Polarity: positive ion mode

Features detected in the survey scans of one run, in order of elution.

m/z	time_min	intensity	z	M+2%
532.474	16.00	5.2e1	-	-
508.486	16.00	4.8e1	-	-
642.592	16.00	4.4e1	-	-
518.460	16.00	3.2e1	-	-
514.518	16.00	2.6e1	-	-
470.470	16.00	2.4e1	-	-
720.718	16.00	1.8e1	-	-
537.904	16.00	1.5e1	-	-
685.674	16.00	1.4e1	-	-
885.556	16.00	1.3e1	-	-
644.607	16.01	6.5e1	-	-
551.528	16.01	5.2e1	-	-
577.536	16.01	5.2e1	-	-
609.604	16.01	5.0e1	-	-
484.470	16.01	3.8e1	-	-
665.665	16.01	3.0e1	-	-
657.610	16.01	2.6e1	-	-
643.578	16.01	2.5e1	-	-
136.017	16.01	1.3e1	-	-
707.462	16.01	1.2e1	-	-
746.756	16.01	1.1e1	-	-
515.539	16.01	1.0e1	-	-
614.553	16.02	5.4e1	-	-
672.638	16.02	4.7e1	-	-
555.558	16.02	4.6e1	-	-
666.678	16.02	4.0e1	-	-
661.646	16.02	3.8e1	-	-
617.581	16.02	3.8e1	-	-
635.618	16.02	3.7e1	-	-
647.621	16.02	3.7e1	-	-
482.465	16.02	3.4e1	-	-
712.657	16.02	2.5e1	-	-
357.250	16.02	1.5e1	-	-
686.653	16.02	3.8e1	-	-
629.573	16.02	3.2e1	-	-
544.492	16.02	2.8e1	-	-
597.599	16.02	2.7e1	-	-
583.586	16.03	4.7e1	-	-
575.530	16.03	3.6e1	-	-
558.490	16.03	3.5e1	-	-
